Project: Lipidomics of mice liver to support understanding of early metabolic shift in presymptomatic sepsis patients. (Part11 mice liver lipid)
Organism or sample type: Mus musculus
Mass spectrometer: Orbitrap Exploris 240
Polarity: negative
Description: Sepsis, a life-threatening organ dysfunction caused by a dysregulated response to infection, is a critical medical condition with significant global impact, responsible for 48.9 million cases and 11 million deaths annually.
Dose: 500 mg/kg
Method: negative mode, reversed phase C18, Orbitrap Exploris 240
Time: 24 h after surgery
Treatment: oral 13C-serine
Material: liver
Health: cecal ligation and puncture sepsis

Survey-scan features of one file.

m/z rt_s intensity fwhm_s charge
221.842 32 5.0e5 2 -
255.822 32 4.4e5 2 -
257.819 32 4.3e5 2 -
205.840 32 3.7e5 2 -
248.960 34 3.4e5 5 -
298.943 35 6.7e6 3 1
253.051 37 3.9e5 3 1
311.002 38 8.3e5 3 1
269.045 38 4.4e5 3 1
223.028 39 4.5e5 3 -
281.010 39 2.2e6 3 -
357.008 39 1.2e6 3 1
329.085 40 5.4e6 3 1
491.060 40 4.5e5 3 1
385.021 42 8.7e5 3 1
300.963 43 3.8e5 3 -
383.982 45 3.1e6 4 1
202.079 45 1.8e6 4 1
304.914 45 1.5e6 156 -
405.011 45 1.4e6 4 1
288.936 45 5.7e5 44 1
433.964 45 4.7e5 3 1
423.935 45 4.6e5 5 1
240.059 45 4.2e5 3 -
355.028 45 3.9e7 5 1
223.028 45 8.7e6 3 -
532.038 45 3.4e6 3 1
239.060 45 3.2e6 3 -
503.084 45 2.1e6 3 1
321.982 45 1.7e6 4 1
224.027 45 1.2e6 3 1
225.025 45 8.5e5 3 -
399.035 45 7.7e5 4 1
329.029 45 4.5e5 4 -
502.859 45 3.5e5 22 -
373.953 46 3.9e6 5 1
327.034 46 7.5e5 5 -
203.087 46 5.1e5 4 -
371.040 46 4.8e5 4 1
434.872 46 3.8e5 74 -
363.924 47 1.2e6 5 1
401.034 49 2.3e6 3 1
373.039 49 3.5e5 3 1
317.101 51 6.3e5 3 1
429.047 53 9.4e6 3 1
447.972 53 1.3e6 3 1
437.943 53 6.4e5 3 1
458.001 53 5.9e5 3 1
415.032 55 3.2e6 3 1
209.013 55 5.7e5 3 -
433.956 55 4.7e5 3 1
612.330 59 5.4e6 3 1
742.288 59 4.1e5 3 1
680.318 59 4.1e5 3 1
489.050 61 5.7e5 3 1
524.278 62 4.5e6 3 1
588.330 62 2.2e6 4 1
505.045 63 5.2e5 4 1
564.330 64 5.6e6 4 1
532.019 64 8.4e5 3 1
503.066 64 8.6e6 3 1
521.991 64 1.4e6 3 1
489.014 64 1.2e6 3 1
511.962 64 4.9e5 3 1
694.288 64 4.0e5 3 1
373.045 64 3.5e5 3 1
500.278 65 2.0e6 3 1
476.278 67 6.5e5 3 1
489.050 75 9.5e5 4 1
540.330 80 1.6e7 3 1
206.973 80 5.8e6 8 1
210.950 80 2.0e6 41 -
256.955 80 1.9e6 21 -
503.066 80 1.4e6 5 1
493.242 80 1.1e6 7 1
608.318 80 1.0e6 3 1
670.288 80 8.8e5 4 1
221.025 80 7.0e5 10 1
417.135 80 6.0e5 3 1
299.002 80 5.8e5 9 -
738.276 80 4.9e5 4 1
480.309 80 3.9e5 4 1
346.018 80 3.6e5 7 1
341.049 81 5.3e5 66 1
452.278 84 4.8e6 4 1
202.079 84 1.2e6 4 1
573.390 84 1.1e6 4 1
606.038 84 9.7e5 3 1
627.067 84 6.7e5 3 1
621.092 84 4.2e5 3 1
582.236 84 3.9e5 4 1
577.085 85 1.7e7 4 1
596.009 85 1.9e6 4 1
566.346 85 1.5e6 4 1
585.981 85 1.4e6 4 1
223.028 85 6.4e5 4 -
239.060 85 6.1e5 3 -
589.976 85 4.4e5 4 1
478.294 89 1.5e6 4 1
473.073 108 8.5e5 3 1
568.362 114 9.7e6 5 1
636.349 114 7.2e5 4 1
698.319 114 6.0e5 5 1
219.845 116 3.6e5 79 -
663.994 119 7.5e5 4 1
1141.239 119 5.6e5 3 1
719.091 119 4.0e5 5 1
695.110 119 3.8e5 4 1
651.104 120 2.0e7 4 1
480.309 120 7.2e6 5 1
670.028 120 2.7e6 4 1
659.999 120 2.6e6 4 1
239.060 120 2.0e6 4 -
202.079 120 1.7e6 4 1
680.057 120 1.2e6 4 1
223.028 120 1.1e6 4 -
313.078 120 1.0e6 4 1
701.086 120 6.5e5 4 1
674.024 120 5.5e5 4 1
610.267 120 5.0e5 5 1
1125.190 120 4.7e5 3 1
571.111 120 4.6e5 4 1
548.297 120 4.5e5 5 1
203.087 120 4.0e5 4 -
1124.188 120 4.0e5 3 -
720.011 120 3.9e5 4 1
1162.162 120 3.8e5 3 1
625.105 120 3.6e5 4 1
581.140 120 3.4e5 4 -
327.233 121 1.1e6 3 1
454.134 123 3.6e5 4 1
492.108 128 5.9e5 8 -
445.238 129 4.3e6 5 1
667.533 129 3.0e6 3 1
417.244 129 8.7e5 5 1
666.536 129 6.5e5 3 -
325.184 129 3.8e5 5 1
311.169 129 3.5e5 5 1
495.221 130 5.7e5 5 1
421.226 130 3.5e5 4 1
464.163 131 4.0e5 5 1
454.134 131 1.6e6 7 1
303.233 132 9.3e5 3 1
490.111 132 6.1e5 7 1
567.088 132 3.8e5 3 1
219.845 137 3.6e5 55 -
585.981 140 1.2e6 3 1
577.085 141 8.0e6 4 1
497.093 141 1.7e6 4 1
596.009 141 1.3e6 4 1
202.079 141 9.5e5 5 1
549.090 141 4.2e5 3 1
461.116 141 6.7e6 4 1
507.121 141 3.4e6 4 1
575.109 141 6.8e5 4 1
811.319 141 3.6e5 3 -
623.090 144 3.8e5 4 1
465.304 161 3.8e5 5 1
725.122 175 1.6e7 5 1
313.078 175 2.8e6 5 1
734.018 175 2.5e6 5 1
744.047 175 1.6e6 5 1
202.079 175 1.5e6 5 1
655.159 175 1.3e6 4 1
738.014 175 1.0e6 5 1
645.130 175 8.3e5 5 1
754.075 175 6.0e5 5 1
1289.278 175 4.9e5 4 1
771.992 175 4.3e5 5 1
793.110 175 3.9e5 6 1
203.087 175 3.7e5 5 -
775.105 175 5.1e5 5 1
239.060 175 4.1e5 5 -
769.129 175 3.8e5 5 1
757.025 175 3.8e5 5 1
697.127 175 3.5e5 3 1
482.166 180 5.9e5 4 1
473.270 180 4.2e5 4 1
355.158 181 4.3e5 4 -
384.161 181 4.0e5 4 1
416.074 182 3.7e5 5 1
482.166 187 1.8e6 7 1
518.142 187 8.3e5 3 -
520.139 187 7.4e5 3 1
492.195 187 4.3e5 6 -
473.270 188 3.5e6 5 1
723.595 189 3.3e6 3 1
722.598 189 7.6e5 3 -
445.275 189 6.1e5 5 1
311.169 189 6.0e5 4 1
325.184 189 5.8e5 5 1
421.226 189 5.7e5 4 1
523.252 189 4.5e5 5 1
541.257 189 4.5e5 5 1
457.226 189 4.3e5 4 1
393.277 189 4.2e5 3 -
440.889 189 4.1e5 44 -
372.901 189 3.4e5 201 -
651.103 195 3.3e6 3 1
445.085 195 2.0e6 3 1
